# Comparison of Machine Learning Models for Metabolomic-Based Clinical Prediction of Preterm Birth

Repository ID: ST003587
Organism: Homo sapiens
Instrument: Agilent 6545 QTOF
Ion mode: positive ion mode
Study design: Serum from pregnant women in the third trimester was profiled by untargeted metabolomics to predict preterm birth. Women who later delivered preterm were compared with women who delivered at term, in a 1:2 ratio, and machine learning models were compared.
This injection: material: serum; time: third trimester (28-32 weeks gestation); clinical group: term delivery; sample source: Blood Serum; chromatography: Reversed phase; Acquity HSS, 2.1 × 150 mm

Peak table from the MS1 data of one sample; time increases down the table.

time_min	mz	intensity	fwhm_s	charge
3.36	167.068	1.1e3	4	-
3.36	363.131	7.3e2	2	-
3.36	264.039	7.1e2	3	-
3.36	242.070	6.5e2	4	-
3.36	171.063	6.4e2	8	-
3.36	57.069	6.3e2	3	-
3.36	105.015	5.6e2	4	-
3.36	275.109	4.4e2	4	-
3.36	167.002	4.4e2	2	-
3.36	267.131	4.0e2	4	-
3.37	241.068	1.5e3	3	-
3.37	432.209	9.9e2	4	-
3.37	334.172	9.8e2	3	-
3.37	275.085	8.5e2	3	-
3.37	367.182	7.4e2	5	-
3.37	351.151	7.3e2	4	-
3.37	315.141	4.1e2	3	-
3.37	299.109	3.9e2	7	-
3.37	163.034	8.7e2	3	-
3.37	202.108	5.2e2	4	-
3.38	243.183	2.6e3	3	2
3.38	260.149	1.1e3	5	-
3.38	237.073	7.3e2	4	-
3.38	485.356	6.5e2	4	-
3.38	395.177	6.3e2	5	-
3.38	219.073	4.6e2	3	-
3.38	202.047	4.5e2	4	-
3.38	425.187	4.1e2	1	-
3.38	177.050	3.9e2	4	-
3.39	184.096	9.4e2	3	-
3.39	298.095	3.9e2	2	-
3.39	255.120	5.3e2	3	-
3.40	211.144	5.7e2	3	-
3.40	299.157	5.6e2	3	-
3.40	223.107	1.6e3	4	-
3.40	178.083	1.1e3	7	-
3.40	321.141	9.0e2	3	-
3.40	120.081	4.1e2	5	-
3.41	233.090	5.9e2	3	-
3.41	239.148	2.5e3	3	-
3.41	139.051	1.5e3	3	-
3.41	323.100	1.0e3	3	-
3.41	256.174	6.3e2	3	-
3.41	102.091	4.5e2	3	-
3.42	201.109	1.5e3	6	-
3.42	223.144	9.3e2	3	-
3.42	87.028	6.4e2	3	-
3.42	73.065	5.0e2	4	-
3.43	219.053	1.5e3	3	-
3.43	208.094	1.2e3	5	-
3.43	258.134	4.2e2	3	-
3.44	166.084	2.0e3	5	-
3.44	293.146	2.0e3	6	-
3.44	173.018	1.8e3	3	-
3.44	569.290	7.6e2	4	-
3.44	89.060	4.2e2	2	-
3.44	111.044	1.7e3	4	-
3.44	167.002	1.7e3	3	-
3.44	205.044	6.4e2	5	-
3.44	271.078	6.4e2	4	-
3.44	130.527	4.9e2	4	-
3.44	279.169	4.5e2	4	-
3.44	208.028	4.0e2	3	-
3.45	117.102	1.8e3	3	-
3.45	151.038	9.1e2	3	-
3.45	104.518	7.0e2	4	-
3.45	257.099	1.8e3	7	-
3.45	394.232	1.1e3	9	-
3.45	247.114	7.1e2	9	-
3.45	211.057	5.7e2	6	-
3.45	267.132	4.9e2	4	-
3.45	346.174	4.7e2	2	-
3.46	200.128	1.8e3	4	-
3.46	91.054	4.5e2	2	-
3.46	693.365	4.3e2	2	-
3.46	372.188	2.6e3	15	-
3.46	542.293	2.1e3	2	1
3.46	379.182	1.1e3	3	-
3.46	478.250	1.1e3	3	-
3.46	409.188	8.4e2	3	-
3.46	295.158	6.8e2	4	-
3.46	221.170	5.3e2	4	-
3.46	276.117	4.3e2	4	-
3.46	115.054	4.1e2	3	-
3.46	310.126	3.8e2	2	-
3.47	275.109	2.4e3	4	-
3.47	390.198	1.6e3	3	-
3.47	249.060	1.3e3	4	-
3.47	143.072	1.1e3	3	-
3.47	195.063	1.0e3	3	-
3.47	302.146	7.9e2	2	-
3.47	160.076	7.9e2	3	-
3.47	142.065	7.4e2	3	-
3.47	289.048	7.0e2	3	-
3.47	117.057	5.9e2	3	-
3.47	617.313	4.6e2	3	-
3.47	130.065	1.7e3	4	-
3.47	506.245	1.7e3	3	1
3.47	445.240	1.6e3	3	1
3.47	122.025	5.8e2	3	-
3.47	306.038	5.8e2	4	-
3.47	270.097	4.9e2	3	-
3.47	142.539	4.7e2	2	-
3.47	228.086	4.7e2	3	-
3.48	431.225	1.2e3	2	-
3.48	349.145	7.9e2	3	-
3.49	301.124	9.3e2	5	-
3.49	515.282	7.3e2	2	-
3.49	346.179	7.0e2	3	-
3.49	266.099	6.0e2	3	-
3.49	237.109	8.9e2	3	-
3.49	217.067	6.9e2	3	-
3.49	373.191	5.4e2	13	-
3.49	256.115	3.9e2	5	-
3.50	200.090	1.8e3	4	-
3.50	235.105	4.7e2	3	-
3.50	464.235	4.4e2	4	-
3.50	201.073	4.3e2	3	-
3.50	152.070	4.6e2	2	-
3.51	299.111	4.3e2	6	-
3.51	114.091	1.1e3	4	-
3.51	194.084	5.8e2	5	-
3.51	321.150	4.6e2	9	-
3.51	136.073	4.5e2	5	-
3.52	172.052	1.0e3	3	-
3.52	279.169	5.0e2	4	-
3.52	185.114	5.1e2	3	-
3.52	90.976	4.3e2	8	-
3.53	236.127	1.7e3	3	-
3.53	259.114	9.3e2	6	-
3.53	281.112	4.5e2	3	-
3.54	237.159	2.1e3	3	-
3.54	213.072	1.2e3	4	-
3.54	197.128	9.6e2	5	-
3.54	177.051	6.3e2	9	-
3.54	173.108	4.0e2	2	-
3.54	102.091	9.4e2	4	-
3.54	189.123	6.9e2	3	-
3.54	168.064	6.8e2	5	-
3.54	199.156	5.6e2	2	-
3.54	253.154	4.1e2	5	-
3.54	189.014	4.0e2	4	-
3.54	209.138	3.9e2	3	-
3.55	240.121	1.0e3	6	-
3.55	115.076	6.8e2	4	-
3.56	231.170	9.2e2	3	-
3.56	446.241	4.1e2	3	-
3.56	506.245	1.7e3	3	1
3.56	315.140	7.5e2	12	-
3.56	242.107	6.0e2	7	-
3.56	167.068	5.7e2	5	-
3.57	404.214	1.7e3	5	1
3.57	171.063	7.1e2	4	-
3.57	138.091	4.7e2	5	-
3.57	337.171	4.7e2	5	-
3.57	150.044	2.1e3	3	2
3.57	432.208	1.5e3	5	1
3.57	226.015	1.2e3	3	-
3.57	261.064	1.0e3	4	-
3.57	238.106	7.5e2	12	-
3.57	106.027	5.5e2	4	-
3.57	95.049	5.4e2	4	-
3.57	193.045	5.3e2	5	-
3.57	331.134	4.1e2	7	-
3.58	327.078	2.2e3	2	-
3.58	299.145	1.9e3	3	1
3.58	319.162	1.7e3	6	1
3.58	289.125	1.4e3	6	-
3.58	210.044	1.2e3	4	-
3.58	299.079	1.2e3	2	-
3.58	545.292	9.9e2	4	-
3.58	215.023	6.7e2	3	-
3.58	448.239	6.0e2	5	-
3.58	582.298	5.4e2	2	-
3.58	263.136	1.7e3	3	-
3.58	131.036	1.4e3	4	-
3.58	96.520	1.1e3	4	-
3.58	97.991	7.1e2	4	-
3.58	126.593	7.1e2	3	-
3.58	195.149	5.6e2	3	-
3.58	85.012	5.1e2	4	-
3.58	291.134	4.9e2	5	-
3.58	273.156	4.6e2	3	-
3.58	56.964	4.6e2	4	-
3.59	151.032	2.4e3	4	-
3.59	103.590	2.0e3	4	-
3.59	418.228	9.6e2	5	-
3.59	543.288	8.1e2	2	-
3.59	617.313	6.5e2	5	-
3.59	165.138	5.2e2	3	-
3.59	237.003	4.4e2	3	-
3.60	56.049	9.3e2	4	-
3.60	148.112	6.4e2	3	-
3.60	298.125	5.6e2	4	-
3.60	221.078	2.4e3	9	1
3.60	410.227	7.5e2	6	-
3.60	275.136	7.0e2	9	-
3.61	345.151	1.9e3	7	-
3.61	182.079	2.2e3	4	-
3.61	158.118	1.9e3	4	-
3.61	239.088	1.3e3	6	-
3.61	243.119	1.0e3	5	-
3.61	200.128	9.0e2	4	-
3.61	154.084	6.4e2	3	-
3.61	167.013	4.9e2	87	-
3.61	109.041	4.7e2	3	-
3.62	159.064	5.0e2	2	-
3.62	208.094	1.2e3	3	-
3.62	263.080	5.8e2	6	-
3.62	212.091	4.5e2	14	-
3.63	259.078	8.0e2	3	-
3.63	168.100	6.3e2	4	-
3.63	194.079	4.7e2	8	-
3.63	132.102	4.2e2	5	-
3.65	189.123	1.0e3	3	-
3.65	88.509	4.3e2	5	-
3.66	185.104	5.5e2	5	-
3.67	117.549	1.5e3	3	-
3.67	171.099	9.1e2	4	-
3.67	124.008	4.5e2	2	-
3.67	198.044	1.9e3	4	-
3.67	227.175	1.9e3	3	-
3.67	208.133	1.4e3	3	-
3.67	413.214	8.4e2	5	-
3.68	96.080	4.7e2	3	-
3.68	219.083	4.4e2	3	-
3.68	125.536	3.8e2	2	-
3.68	234.110	5.6e2	3	-
3.68	112.028	4.3e2	13	-
3.69	256.154	6.4e2	5	-
3.70	303.140	2.1e3	5	-
3.70	300.134	4.2e2	2	-
3.70	255.170	1.6e3	3	1
3.70	184.097	9.2e2	3	-
3.70	158.096	8.4e2	4	-
3.70	344.157	8.2e2	3	-
3.71	142.976	1.2e3	171	-
3.71	283.173	5.7e2	3	-
3.71	300.200	3.8e2	3	-
3.71	173.030	3.8e2	3	-
3.72	213.110	1.9e3	6	-
3.72	110.536	1.7e3	4	-
3.72	209.137	1.0e3	3	-
3.72	573.311	7.0e2	5	-
3.72	254.160	4.0e2	3	-
3.73	180.578	2.0e3	2	-
3.73	160.064	1.7e3	2	-
3.73	242.033	1.0e3	4	-
3.73	230.106	8.3e2	2	-
3.73	136.046	6.7e2	5	-
3.73	238.105	6.6e2	4	-
3.73	109.516	5.5e2	3	-
3.73	81.017	2.7e3	4	-
3.73	142.054	2.0e3	2	-
3.73	130.030	1.4e3	4	-
3.73	114.055	7.6e2	4	-
3.73	99.080	6.4e2	4	-
3.73	122.545	5.0e2	3	-
3.73	161.064	4.7e2	3	-
3.74	207.063	1.8e3	6	-
3.74	102.032	1.3e3	4	-
3.74	169.086	9.7e2	4	-
3.74	249.070	8.7e2	3	-
3.74	297.130	7.6e2	6	-
3.74	206.087	5.7e2	2	-
3.74	243.054	5.5e2	3	-
3.74	90.976	5.3e2	27	-
3.74	90.022	5.2e2	3	-
3.74	131.551	4.3e2	5	-
3.74	205.104	4.2e2	4	-
3.74	187.096	7.0e2	4	-
3.74	193.094	6.1e2	2	-
3.74	151.078	5.8e2	5	-
3.74	105.069	4.0e2	2	-
3.75	200.090	7.7e2	3	-
3.75	142.544	4.3e2	3	-
3.75	192.072	3.9e2	2	-
3.76	226.112	1.1e3	14	-
3.76	133.539	6.2e2	3	-
3.76	653.360	5.2e2	4	-
3.76	249.156	1.0e3	4	-
3.76	252.133	6.9e2	3	-
3.76	273.129	4.0e2	10	-
3.77	129.102	1.4e3	4	-
3.77	330.177	1.0e3	3	-
3.77	255.085	4.1e2	8	-
3.77	214.917	3.8e2	18	-
3.77	159.112	2.1e3	3	-
3.77	224.091	4.1e2	4	-
3.77	184.058	4.0e2	1	-
3.78	180.100	2.4e3	5	-
3.78	319.135	1.4e3	4	-
3.78	239.137	4.2e2	6	-
3.78	359.166	2.7e3	4	1
3.78	233.126	2.7e3	3	1
3.78	343.030	1.8e3	3	-
3.78	140.107	1.1e3	3	-
3.78	617.314	3.9e2	6	-
3.79	155.107	7.0e2	3	-
3.79	379.183	4.7e2	8	-
3.79	190.084	4.1e2	4	-
3.79	254.136	9.5e2	4	-
3.79	237.109	8.0e2	4	-
3.79	283.165	4.5e2	2	-
3.81	144.102	9.4e2	3	-
3.81	66.004	4.8e2	5	-
3.81	388.183	4.4e2	4	-
3.81	556.309	3.9e2	7	-
3.82	545.292	1.3e3	9	1
3.82	125.107	7.2e2	3	-
3.82	315.146	6.3e2	6	3
3.82	464.235	4.3e2	4	-
3.82	178.083	2.0e3	3	-
3.82	171.112	1.6e3	3	-
3.83	102.091	9.0e2	3	-
3.83	430.230	2.1e3	11	1
3.83	271.114	1.8e3	5	-
3.83	167.068	4.0e2	1	-
3.84	243.083	1.4e3	6	-
3.84	111.080	6.9e2	7	-
3.84	160.169	5.9e2	4	-
3.84	139.075	5.7e2	8	-
3.84	239.088	1.3e3	8	-
3.84	97.065	5.4e2	7	-
3.84	361.171	4.4e2	2	-
3.84	291.130	4.2e2	5	-
3.85	243.120	2.3e3	9	1
3.85	188.070	1.9e3	3	-
3.85	246.169	1.6e3	4	-
3.85	483.256	8.7e2	17	-
3.85	245.135	7.2e2	4	-
3.85	146.059	4.5e2	3	-
3.85	184.003	3.8e2	33	-
3.86	270.130	1.1e3	3	-
3.86	153.091	4.4e2	6	-
3.86	174.149	3.9e2	1	-
3.86	88.932	3.9e2	13	-
3.86	294.132	1.2e3	4	-
3.86	307.127	4.4e2	8	-
3.87	505.300	7.7e2	11	-
3.87	215.089	2.4e3	3	-
3.87	185.114	1.7e3	3	-
3.88	202.180	4.0e2	2	-
3.88	168.019	3.8e2	2	-
3.88	171.100	4.6e2	3	-
3.89	257.135	9.7e2	4	-
3.89	196.095	1.3e3	4	-
3.89	138.091	1.2e3	3	-
3.89	308.109	4.4e2	3	-
3.89	134.546	4.1e2	6	-
3.91	171.065	9.4e2	4	-
3.91	122.054	8.3e2	7	-
3.91	256.024	5.3e2	3	-
3.91	191.044	4.9e2	3	-
3.91	301.125	4.9e2	24	-
3.91	233.125	1.8e3	4	-
3.92	199.058	1.4e3	3	-
3.92	330.178	9.1e2	3	-
3.92	258.206	8.4e2	3	-
3.92	104.536	4.4e2	4	-
3.92	158.096	4.3e2	5	-
3.92	208.094	9.1e2	4	-
3.92	521.295	3.9e2	8	-
3.93	374.204	1.4e3	4	-
3.93	179.127	9.3e2	4	-
3.93	125.107	6.4e2	4	-
3.93	171.112	2.4e3	3	-
3.93	88.039	5.6e2	3	-
3.93	160.957	4.1e2	46	-
3.94	147.040	1.5e3	3	-
3.94	144.102	1.4e3	3	-
3.94	225.159	1.3e3	4	-
3.94	295.131	1.1e3	3	-
3.94	289.124	1.1e3	4	-
3.94	191.030	7.7e2	3	-
3.94	125.541	4.9e2	6	-
3.94	121.534	4.1e2	3	-
3.95	195.063	1.3e3	4	-
3.95	176.068	1.1e3	4	-
3.95	123.081	1.1e3	3	-
3.95	265.154	7.0e2	3	-
3.95	160.133	6.5e2	4	-
3.95	255.169	5.2e2	3	-
3.95	344.226	5.2e2	4	-
3.95	445.229	3.8e2	4	-
3.95	101.020	1.2e3	3	-
3.95	247.078	1.0e3	3	-
3.95	303.132	7.1e2	4	-
3.95	206.012	5.8e2	4	-
3.96	170.081	8.3e2	4	-
3.96	105.033	7.8e2	3	-
3.96	124.076	7.5e2	3	-
3.96	194.117	5.7e2	6	-
3.96	207.066	5.6e2	2	-
3.96	80.507	4.4e2	3	-
3.97	263.073	2.2e3	3	-
3.97	211.057	1.2e3	5	-
3.97	256.119	5.0e2	6	-
3.97	203.029	4.6e2	3	-
3.98	291.167	2.6e3	3	1
